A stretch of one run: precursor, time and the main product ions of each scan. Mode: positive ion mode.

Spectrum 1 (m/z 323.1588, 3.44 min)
vs over 50%:
285.2763
s 15 to 50%:
249.2582 267.2697 321.1646
m 4 to 15%:
111.0772 135.0795 153.0691 195.1665 223.1362 243.0850

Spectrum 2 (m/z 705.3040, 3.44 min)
vs over 50%:
181.0493
s 15 to 50%:
343.1008 344.1058 699.3891
m 4 to 15%:
133.0606 155.0705 287.0945 327.1594 393.2263 564.9887

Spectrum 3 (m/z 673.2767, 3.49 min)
vs over 50%:
151.0392 313.0928
s 15 to 50%:
152.0414 181.0506 314.0976
m 4 to 15%:
94.0400 140.0454 161.0617 169.0506 287.1583

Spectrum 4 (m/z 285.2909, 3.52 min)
vs over 50%:
103.0758 104.0792 107.0504 111.1176 125.0951 135.1188 153.1277 163.1469 173.1530 201.1863

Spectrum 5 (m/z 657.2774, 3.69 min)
vs over 50%:
181.0497 343.1031
s 15 to 50%:
107.0471
m 4 to 15%:
199.0592 235.0942 283.0774 284.0800 321.1571 344.1070 654.3820

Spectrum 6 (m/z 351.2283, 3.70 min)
vs over 50%:
349.1615 349.1951
s 15 to 50%:
125.0969 140.9817 151.0953 165.1113 205.1112 303.1574 313.3076 333.1759

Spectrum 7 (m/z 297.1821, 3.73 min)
vs over 50%:
257.2473
s 15 to 50%:
258.2509 275.2569
m 4 to 15%:
121.1021 123.1197 128.0651 153.0911 165.1266 209.1169 239.2374

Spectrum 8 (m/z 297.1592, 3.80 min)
vs over 50%:
257.2469
s 15 to 50%:
239.2365 275.2560
m 4 to 15%:
93.0726 125.0590 131.1078 139.1135 152.0596 209.1203 237.2159

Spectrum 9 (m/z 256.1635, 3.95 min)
vs over 50%:
163.0757
s 15 to 50%:
105.0341 164.0775
m 4 to 15%:
103.0744 111.0855 123.1212 129.0652 163.1448 165.0807 167.1460

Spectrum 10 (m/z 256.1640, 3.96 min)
vs over 50%:
163.0754
s 15 to 50%:
105.0332 164.0785
m 4 to 15%:
103.0769 131.1038 159.1363 239.1295
w up to 4%:
89.0574 139.1112 217.0823

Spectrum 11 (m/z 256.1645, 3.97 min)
vs over 50%:
163.0756
s 15 to 50%:
105.0330 164.0788
m 4 to 15%:
103.0749
w up to 4%:
131.1036 135.1127 181.1587 187.1717 219.2123 239.1261

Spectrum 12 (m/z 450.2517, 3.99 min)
vs over 50%:
433.2067
s 15 to 50%:
155.0694 434.2081
m 4 to 15%:
111.0429 156.0722 161.0011 210.1445 247.1272 251.1204 448.2729

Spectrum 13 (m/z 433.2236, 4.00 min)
vs over 50%:
105.0326 107.0862 111.0430 155.0670 163.0755 227.1239 233.1170 245.1339 378.2787 389.1771

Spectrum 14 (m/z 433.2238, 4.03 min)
vs over 50%:
155.0696 227.1266 231.1209 245.1417 389.1752 401.2138
s 15 to 50%:
173.0835 228.1275 319.1455 345.1516

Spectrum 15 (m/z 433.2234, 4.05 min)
vs over 50%:
155.0721 227.1284 389.1810 401.2194 413.2152
s 15 to 50%:
111.0435 113.0592 217.1053 245.1394 383.2083

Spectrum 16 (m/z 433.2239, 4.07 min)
vs over 50%:
155.0707 227.1297 389.1811 401.2164
s 15 to 50%:
111.0431 113.0592 217.1064 231.1207 413.2139 414.2226

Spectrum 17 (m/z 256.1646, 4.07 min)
vs over 50%:
163.0751
s 15 to 50%:
105.0336
m 4 to 15%:
103.0746 106.0386 117.0911 164.0777 239.1267
w up to 4%:
149.1304 173.1527 240.1278

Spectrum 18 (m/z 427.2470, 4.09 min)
vs over 50%:
169.0845 201.0878 227.0674 227.1307 239.1662 291.2033 377.2315 393.2640 413.2121 425.2529

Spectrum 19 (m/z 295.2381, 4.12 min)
vs over 50%:
257.2480
s 15 to 50%:
239.2386 275.2566 293.1739
m 4 to 15%:
107.0850 153.0876 161.1315 165.1301 249.2204 277.2164

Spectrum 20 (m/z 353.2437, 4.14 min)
vs over 50%:
351.2129
s 15 to 50%:
105.0713 111.0603 138.0977 153.0911 165.0857 237.0493 277.1578 297.1023 351.0278

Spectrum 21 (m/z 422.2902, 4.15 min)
vs over 50%:
387.2375
s 15 to 50%:
217.1448 227.1310 245.1375 369.2294 388.2406
m 4 to 15%:
109.0663 125.0991 370.2312 406.2596

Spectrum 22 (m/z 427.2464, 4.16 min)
vs over 50%:
425.2128
s 15 to 50%:
123.0837 201.1385 225.1033 243.0994 373.1842 384.0427 385.1636 389.2393 425.2466

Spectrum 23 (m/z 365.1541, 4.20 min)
vs over 50%:
105.0366 119.0498 123.0395 160.9606 167.0736 221.1208 267.1518 275.1950 285.2777 363.2161

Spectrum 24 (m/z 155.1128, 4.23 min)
vs over 50%:
109.1011
s 15 to 50%:
110.1041 137.0972
m 4 to 15%:
95.0863 107.0835 111.1126 113.9641 119.0853 139.0947 153.1206

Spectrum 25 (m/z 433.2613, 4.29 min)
vs over 50%:
227.1278 245.1376 415.2333
s 15 to 50%:
397.2185
m 4 to 15%:
125.0978 171.1021 228.1311 246.1381 416.2371 433.2549

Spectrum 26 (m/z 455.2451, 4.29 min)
vs over 50%:
91.0563 95.0839 164.0756 169.0327 181.1268 213.1119 221.0588 285.3028 385.1616 389.2302

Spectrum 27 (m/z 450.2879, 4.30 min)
vs over 50%:
227.1275 245.1386 415.2346
s 15 to 50%:
397.2247
m 4 to 15%:
107.0841 171.1003 209.1110 228.1306 246.1408 416.2379

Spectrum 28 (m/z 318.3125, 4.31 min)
vs over 50%:
105.0326 113.1001 123.0770 144.0123 147.0487 149.0590 253.1870 279.0509 283.1672
s 15 to 50%:
156.1467

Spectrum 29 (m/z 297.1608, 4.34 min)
vs over 50%:
257.2473
s 15 to 50%:
107.0497 258.2504 275.2566
m 4 to 15%:
109.1002 123.1158 133.0648 167.1381 239.2364 276.2623

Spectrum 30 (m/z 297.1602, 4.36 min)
vs over 50%:
107.0490 257.2483
m 4 to 15%:
123.1129 177.1619 239.2393 240.2403 258.2523 275.2572 276.2628 289.2657

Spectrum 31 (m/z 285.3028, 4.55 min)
vs over 50%:
240.2318
m 4 to 15%:
117.0915 149.1327 165.0933 177.1649 184.0713 241.2354 247.2403 248.1752 267.1902

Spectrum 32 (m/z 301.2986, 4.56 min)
vs over 50%:
240.2326
m 4 to 15%:
241.2358 258.2493
w up to 4%:
129.0569 143.1118 209.1270 242.2344 279.1140 283.1895 299.1083

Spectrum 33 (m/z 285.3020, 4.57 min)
vs over 50%:
240.2318
s 15 to 50%:
149.1316 154.1260 188.1697 241.2361
m 4 to 15%:
95.0859 101.0949 145.1167 239.0923 283.1510

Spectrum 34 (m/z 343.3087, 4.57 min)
vs over 50%:
240.2323
s 15 to 50%:
163.0771 241.2346
m 4 to 15%:
105.0316 242.2359 305.1754
w up to 4%:
106.0375 164.0776 175.1538 225.1182

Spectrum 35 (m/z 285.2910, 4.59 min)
vs over 50%:
240.2317
s 15 to 50%:
145.1294 173.0630 195.1732 201.1864 207.1349 215.2010 238.2109 265.2557 266.2583

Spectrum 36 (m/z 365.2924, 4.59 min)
vs over 50%:
126.0526 142.0223 159.1155 184.0201 211.1342 262.2121 305.2483 325.1036 328.1758 333.2158

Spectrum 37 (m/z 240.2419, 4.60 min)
vs over 50%:
105.0333 163.0749
s 15 to 50%:
106.0416 109.1008 111.1127 149.0955 161.1334 163.1093 188.1506 221.1003

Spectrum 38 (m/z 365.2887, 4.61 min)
vs over 50%:
107.0821 138.0650 155.0827 165.1317 213.0916 222.1273 263.1692 289.1513 307.2682 349.2643

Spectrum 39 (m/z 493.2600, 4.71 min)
vs over 50%:
97.0306 123.0749 143.0787 143.1025 167.0895 180.0236 232.0347 310.1660 455.2592 491.2655

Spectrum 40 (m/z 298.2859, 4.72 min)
vs over 50%:
257.2467
s 15 to 50%:
239.2386 275.2578 280.2617
m 4 to 15%:
95.0860 125.1303 155.1497 250.2429 258.2509 281.2762

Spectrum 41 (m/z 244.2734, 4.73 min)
vs over 50%:
99.0424 130.0097 131.0682 161.0970 163.1500 177.9807 201.0766 211.0621 211.1430 225.0438

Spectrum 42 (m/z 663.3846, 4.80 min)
vs over 50%:
649.3069
s 15 to 50%:
111.0438 127.0744 155.0697 173.0824 415.2310 627.3349 628.3395 650.3102
m 4 to 15%:
430.2512

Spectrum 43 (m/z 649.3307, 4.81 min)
vs over 50%:
155.0706
s 15 to 50%:
111.0426 151.0758 171.1332 227.1275 251.0496 261.1142 366.1354 381.8953 474.7592

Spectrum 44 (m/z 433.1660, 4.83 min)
vs over 50%:
187.1267 259.0618 289.0736 317.0614 327.0454 341.0756 345.0632 355.0413 373.0563 418.1346

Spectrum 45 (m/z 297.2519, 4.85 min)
vs over 50%:
257.2473
s 15 to 50%:
151.1471 239.2363 258.2511 275.2571
m 4 to 15%:
175.1539 252.8578 277.2573 279.2433 295.1557

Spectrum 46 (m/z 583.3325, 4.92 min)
vs over 50%:
227.1230 240.1357 247.1116 291.1883 325.1789 379.2538 529.8398 545.3243 565.3426 581.2815

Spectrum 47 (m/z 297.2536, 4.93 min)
vs over 50%:
257.2471
s 15 to 50%:
239.2361 258.2517 275.2580
m 4 to 15%:
105.0409 109.0992 115.0748 117.0905 135.1190 153.0985

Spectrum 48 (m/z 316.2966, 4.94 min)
vs over 50%:
280.2628 298.2745
s 15 to 50%:
105.0349 149.0601 189.1113 254.2500 262.2517 268.2638 282.8767 299.2749

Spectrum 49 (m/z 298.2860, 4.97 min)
vs over 50%:
257.2474
s 15 to 50%:
163.0746 258.2518 275.2595 280.2625 281.2684
m 4 to 15%:
105.0321 109.1003 239.1577 239.2394

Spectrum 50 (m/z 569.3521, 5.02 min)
vs over 50%:
91.0544 383.2136 383.2415 553.3163 567.2772 567.3151
s 15 to 50%:
179.1017 217.0365 245.0655 536.2845

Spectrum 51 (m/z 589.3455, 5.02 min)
vs over 50%:
227.1277 383.2069 401.2161 415.2315 553.3028 571.3091
s 15 to 50%:
213.1120 397.2215 416.2358 554.3010

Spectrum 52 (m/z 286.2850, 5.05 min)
vs over 50%:
268.2641
s 15 to 50%:
238.2553 269.2667
m 4 to 15%:
103.0752 125.1346 233.2323 250.2489 267.1982 271.1271 286.2839

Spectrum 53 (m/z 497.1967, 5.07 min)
vs over 50%:
121.1008 134.1049 148.1284 149.0177 173.0996 209.1024 345.2259 347.2051 379.1956 495.3002

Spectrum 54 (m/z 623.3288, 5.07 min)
vs over 50%:
152.0817 209.0938 227.1290 287.9465 337.1015 394.1922 620.4035 621.3101 621.3646 621.4184

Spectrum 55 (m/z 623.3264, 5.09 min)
vs over 50%:
267.9435 609.3358 621.3965
s 15 to 50%:
119.0846 140.0460 201.0060 327.1968 341.1891 365.1315 603.3338

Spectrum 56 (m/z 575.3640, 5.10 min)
vs over 50%:
227.1268 387.2366 415.2310 557.3319
s 15 to 50%:
125.0961 369.2272 388.2367 397.2267 539.3201 558.3360

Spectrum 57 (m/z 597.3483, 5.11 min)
vs over 50%:
595.3475
s 15 to 50%:
109.0684 171.1054 177.1117 227.1291 233.1534 251.1219 308.0161 397.2178 559.3501

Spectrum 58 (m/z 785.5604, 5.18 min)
vs over 50%:
268.2630 371.3253
s 15 to 50%:
269.2662 372.3311
m 4 to 15%:
211.2059 345.2001 373.3351 415.2173 437.1938 438.1907

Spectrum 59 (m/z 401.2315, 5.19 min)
vs over 50%:
111.0420 201.1110 273.1725
s 15 to 50%:
109.0310 117.0625 183.1042 251.1218 342.0858 351.2549 399.2952

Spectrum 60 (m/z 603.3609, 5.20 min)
vs over 50%:
227.1273 415.2326
s 15 to 50%:
397.2210 416.2355 567.3168 585.3253 586.3314
m 4 to 15%:
125.0966 398.2238 568.3166

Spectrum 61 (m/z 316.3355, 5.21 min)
vs over 50%:
105.0352 149.0593
s 15 to 50%:
106.0395 119.0868 127.1062 169.1439 183.0962 200.0431 209.1513 298.3166

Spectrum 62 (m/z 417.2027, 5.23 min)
vs over 50%:
119.0844
s 15 to 50%:
91.0544 105.0326 120.0885 135.0802 137.0878 215.0581 281.1328 415.2108 415.2770

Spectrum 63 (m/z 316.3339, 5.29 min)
vs over 50%:
149.0592
s 15 to 50%:
106.0862 150.0665 278.2235
m 4 to 15%:
135.0822 141.1281 171.1409 199.1304 225.0349 280.0484

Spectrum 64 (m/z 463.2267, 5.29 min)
vs over 50%:
243.0999
m 4 to 15%:
133.1018 137.1298 148.8504 167.1074 189.1638 207.0492 239.1540 244.1039 341.1710

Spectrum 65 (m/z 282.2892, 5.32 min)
vs over 50%:
95.0859 109.1019 149.1367 157.1172 178.1664 221.2039 247.2479 252.2704 264.2626 265.2537

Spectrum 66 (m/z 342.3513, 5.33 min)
vs over 50%:
105.0331 163.0754
s 15 to 50%:
97.1011 114.0958 118.0303 127.1107 155.1025 189.1145 290.1931 325.2014

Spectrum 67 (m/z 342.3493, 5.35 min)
vs over 50%:
163.0762
s 15 to 50%:
105.0314 109.0985 125.0968 155.1084 164.0774 169.0830 171.0993 289.1818 325.1983

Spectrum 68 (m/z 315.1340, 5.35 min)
vs over 50%:
105.0336 149.0599
s 15 to 50%:
150.0624
m 4 to 15%:
105.0753 119.0954 189.1691 207.1777 279.2302 281.2104 299.2547

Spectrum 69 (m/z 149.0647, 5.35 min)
vs over 50%:
105.0327
s 15 to 50%:
106.0380 128.9508
m 4 to 15%:
107.0409

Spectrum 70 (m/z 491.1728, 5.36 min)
vs over 50%:
334.0953
s 15 to 50%:
475.1060
m 4 to 15%:
105.0325 149.0596 285.0610 335.0957 336.0906 371.0791 372.0830 476.1134

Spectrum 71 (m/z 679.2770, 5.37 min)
vs over 50%:
365.1355
s 15 to 50%:
337.1038 338.1071 366.1371
m 4 to 15%:
175.1169 237.1042 365.2286 367.1470 514.6959 524.7580

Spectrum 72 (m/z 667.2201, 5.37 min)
vs over 50%:
353.0777
s 15 to 50%:
354.0802
m 4 to 15%:
149.0622 199.1778 337.1071 355.0763 356.0728 386.0398 500.2878 665.3492

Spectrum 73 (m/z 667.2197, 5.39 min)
vs over 50%:
353.0786
s 15 to 50%:
354.0807
m 4 to 15%:
355.0805 665.2839
w up to 4%:
143.1086 203.1056 225.1479 242.0835 326.6574 445.2920

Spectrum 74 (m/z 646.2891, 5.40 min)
vs over 50%:
149.0601 337.1055
s 15 to 50%:
315.1229
m 4 to 15%:
105.0343 150.0633 316.1258 332.1496

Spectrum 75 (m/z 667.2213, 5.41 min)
vs over 50%:
353.0802
s 15 to 50%:
337.1047 351.1191
m 4 to 15%:
105.0314 167.1098 334.2398 354.0819 355.0818 450.5055 665.3511

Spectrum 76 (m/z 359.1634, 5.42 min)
vs over 50%:
149.0596 163.0749
s 15 to 50%:
105.0328 150.0642
m 4 to 15%:
164.0774 267.1251 278.1017 327.6967 343.2466 344.2401

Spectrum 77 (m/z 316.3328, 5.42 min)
vs over 50%:
149.0600
s 15 to 50%:
105.0337
m 4 to 15%:
150.0624
w up to 4%:
106.0363

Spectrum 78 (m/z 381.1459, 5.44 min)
vs over 50%:
291.1944 365.2359
s 15 to 50%:
113.0828 135.0815 197.1263 215.1453 218.8119 296.1295 347.2138 379.2112

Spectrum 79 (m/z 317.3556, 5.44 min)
vs over 50%:
105.0329 149.0596
s 15 to 50%:
106.0374 150.0642
m 4 to 15%:
142.1596 151.0665 157.1219 161.1346 179.0004 245.2271

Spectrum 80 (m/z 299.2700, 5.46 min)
vs over 50%:
257.2477
s 15 to 50%:
239.2385 245.2259 253.2519 258.2506 263.2359 275.2611 284.2951
m 4 to 15%:
135.1162 141.1235

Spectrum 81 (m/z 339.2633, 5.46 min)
vs over 50%:
337.1045
m 4 to 15%:
167.0404 248.0717 337.2303
w up to 4%:
116.0172 119.0867 121.0991 174.0084 223.1001 270.8390

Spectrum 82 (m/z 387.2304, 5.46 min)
vs over 50%:
191.1054
s 15 to 50%:
173.0962 237.1483
m 4 to 15%:
91.0538 117.0656 135.0807 145.0656 147.0806 192.1092 245.1335

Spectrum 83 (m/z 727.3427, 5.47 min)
vs over 50%:
337.1034
s 15 to 50%:
323.1547 338.1065 339.2515 409.2083 725.4092
m 4 to 15%:
205.1337 341.2513 410.2067 693.3856

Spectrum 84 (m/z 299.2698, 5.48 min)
vs over 50%:
257.2477
s 15 to 50%:
103.0749 239.2387 258.2507 275.2549
m 4 to 15%:
111.0791 125.0923 143.1046 259.2471 284.2931

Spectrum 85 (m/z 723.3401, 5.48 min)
vs over 50%:
337.1040
s 15 to 50%:
338.1090 339.1099
m 4 to 15%:
123.0814 145.1071 225.1639 333.2048 335.2176 340.2568 645.3120

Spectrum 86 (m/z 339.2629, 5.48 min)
vs over 50%:
337.1068
m 4 to 15%:
111.1189 127.0725 143.9454 167.9951 213.0799 221.1192 223.1684 253.1142 337.2428

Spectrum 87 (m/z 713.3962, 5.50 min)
vs over 50%:
111.0433 125.0923 129.0542 201.1102 203.1454 273.1736 281.2205 441.2073 676.3773 711.4077

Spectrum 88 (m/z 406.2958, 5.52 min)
vs over 50%:
227.1283 371.2419
s 15 to 50%:
201.1480 245.1401 372.2466 373.2463
m 4 to 15%:
107.0862 125.0971 212.8420 247.1364

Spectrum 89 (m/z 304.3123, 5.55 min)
vs over 50%:
212.2401
s 15 to 50%:
91.0564 113.0597 115.0790 183.1015 213.2484 229.8802 243.1117 284.2949 285.2787

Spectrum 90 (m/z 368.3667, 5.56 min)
vs over 50%:
366.1381
s 15 to 50%:
121.1021 126.9851 145.0999 257.2297 267.1707 276.2086 279.2868 303.2784 342.1593

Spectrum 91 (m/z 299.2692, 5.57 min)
vs over 50%:
257.2477
s 15 to 50%:
239.2368 258.2513 275.2581
m 4 to 15%:
109.1012 127.0725 155.1411 245.2254 263.2356 281.2473

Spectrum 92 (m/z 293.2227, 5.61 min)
vs over 50%:
151.1117 223.1309 275.2019 277.2132
s 15 to 50%:
99.0817 121.0649 177.1248 179.1415 191.1390 291.1922

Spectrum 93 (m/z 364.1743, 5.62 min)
vs over 50%:
164.0830 191.1082 208.1804 209.1540 247.1260 249.0672 291.1283 293.2047 310.1620 359.1288

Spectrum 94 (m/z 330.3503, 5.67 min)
vs over 50%:
149.0592
s 15 to 50%:
105.0333 238.2291 293.2104 295.2202
m 4 to 15%:
97.1010 113.1040 177.1327 188.1150 308.9027

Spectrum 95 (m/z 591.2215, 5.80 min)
vs over 50%:
307.0941
s 15 to 50%:
308.0965
m 4 to 15%:
105.0310 163.0725 227.2044
w up to 4%:
173.0577 316.2173 372.6807 585.2604 589.3362

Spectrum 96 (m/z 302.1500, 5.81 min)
vs over 50%:
163.0757
s 15 to 50%:
105.0336
m 4 to 15%:
113.0617 148.9886 215.1396 226.9894 255.2279 258.2614 262.1476 282.2583

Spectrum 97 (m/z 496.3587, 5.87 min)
vs over 50%:
104.1076 124.9973 184.0736
s 15 to 50%:
105.1099 149.1439 285.7159 286.2773 478.3323 479.3284 487.8770

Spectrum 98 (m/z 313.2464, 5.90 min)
vs over 50%:
149.0601 150.0618
s 15 to 50%:
105.0310 106.0844 226.8844 236.0980 251.2350 270.0379 276.2150 293.2047

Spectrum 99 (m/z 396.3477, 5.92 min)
vs over 50%:
239.1500 379.3049
s 15 to 50%:
133.0857 177.1124 185.1898 221.1378 229.2131 380.3095
m 4 to 15%:
273.2428 310.1865

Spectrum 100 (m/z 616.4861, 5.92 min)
vs over 50%:
599.4397
s 15 to 50%:
165.1290 177.1142 205.1405 229.2166 335.1891 353.2249 365.1346 459.2845 600.4395

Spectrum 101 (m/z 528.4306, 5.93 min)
vs over 50%:
511.3834
s 15 to 50%:
133.0853 371.2251 512.3907
m 4 to 15%:
177.1141 265.1682 273.2426 353.2170 354.1426 467.3639

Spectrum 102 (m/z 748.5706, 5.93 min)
vs over 50%:
105.0337 163.0728 252.2824 343.1451 353.1688 512.2631 573.2927 727.4409 731.5055 732.5185

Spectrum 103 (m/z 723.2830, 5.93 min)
vs over 50%:
381.1091
s 15 to 50%:
382.1148 385.2669
m 4 to 15%:
163.0797 203.1226 365.1388 379.2418 679.7629 708.4234 721.4669

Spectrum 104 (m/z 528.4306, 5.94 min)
vs over 50%:
511.3814 512.3894
s 15 to 50%:
133.0854 177.1141 273.2408 371.2307
m 4 to 15%:
221.1371 229.2166 513.3913 522.8936

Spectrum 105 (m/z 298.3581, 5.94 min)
vs over 50%:
257.2482
s 15 to 50%:
111.1176 239.2387 275.2529 276.2647
m 4 to 15%:
95.0859 117.0926 254.2062 258.2480 275.2841

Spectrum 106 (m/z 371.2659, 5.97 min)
vs over 50%:
102.0887 121.1064 155.0207 160.1192 259.2392 263.0787 307.1093 309.8365 352.2839 354.6874

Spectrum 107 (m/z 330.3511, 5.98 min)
vs over 50%:
149.0591
s 15 to 50%:
105.0321 312.3253
m 4 to 15%:
135.1231 150.0596 267.1542 269.1402 295.1982 313.3283 328.3098

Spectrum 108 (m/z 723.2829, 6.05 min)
vs over 50%:
381.1099
s 15 to 50%:
382.1120 383.1120
m 4 to 15%:
253.1136 365.1364 379.1539 380.1497 445.1125 667.3688 689.4490

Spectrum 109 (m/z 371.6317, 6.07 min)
vs over 50%:
105.0334 163.0760 370.1139
s 15 to 50%:
164.0777 283.2635
m 4 to 15%:
295.0445 297.0440 310.0931 310.3085 369.3600

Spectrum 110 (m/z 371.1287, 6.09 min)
vs over 50%:
105.0336 163.0746
s 15 to 50%:
164.0784
m 4 to 15%:
234.9980 297.0540 309.0966 310.0951 353.2677 369.1057 369.1452

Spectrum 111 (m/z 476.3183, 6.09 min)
vs over 50%:
191.1074
s 15 to 50%:
135.0802 253.1416 309.2063
m 4 to 15%:
107.0494 132.1008 173.1011 192.1089 310.2058 323.1638

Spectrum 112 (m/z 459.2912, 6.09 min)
vs over 50%:
191.1060
s 15 to 50%:
135.0797 163.0745 164.0797 192.1086 309.2065 414.0731
m 4 to 15%:
107.0471 309.0902 323.1633

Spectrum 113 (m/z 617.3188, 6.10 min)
vs over 50%:
105.0338 177.0893 178.0999
s 15 to 50%:
111.0434 179.1015 365.1388 370.1555 427.0933 474.3167 490.7020

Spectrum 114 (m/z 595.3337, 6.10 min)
vs over 50%:
177.0915 273.1702 377.1949 401.2165
s 15 to 50%:
105.0335 111.0450 274.1697 378.1971 473.2753 577.2980

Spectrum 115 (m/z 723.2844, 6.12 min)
vs over 50%:
381.1087
s 15 to 50%:
382.1108
m 4 to 15%:
383.1099
w up to 4%:
163.0746 184.0793 365.1311 378.1971 379.1529 384.1112 588.7090

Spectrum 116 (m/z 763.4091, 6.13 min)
vs over 50%:
421.2313
s 15 to 50%:
365.1364 422.2354
m 4 to 15%:
146.9826 321.1424 366.1382 423.2355 437.0806
w up to 4%:
221.0541 419.0768

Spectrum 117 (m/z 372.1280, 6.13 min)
vs over 50%:
105.0338 163.0750 370.1154
s 15 to 50%:
106.0377
m 4 to 15%:
164.0794 177.0216 237.0093 296.0492 309.1021 345.0558

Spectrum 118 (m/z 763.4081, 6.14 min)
vs over 50%:
421.2329
s 15 to 50%:
365.1363 422.2364
m 4 to 15%:
146.9828 203.0455 321.1445 423.2442 437.0948
w up to 4%:
366.1389 435.0934

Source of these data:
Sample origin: Homo sapiens
MS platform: maXis
Study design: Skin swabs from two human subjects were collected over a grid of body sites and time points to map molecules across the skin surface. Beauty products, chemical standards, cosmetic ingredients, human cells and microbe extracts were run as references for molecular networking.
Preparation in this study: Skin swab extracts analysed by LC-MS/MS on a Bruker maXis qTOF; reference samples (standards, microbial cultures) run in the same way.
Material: skin swab
Data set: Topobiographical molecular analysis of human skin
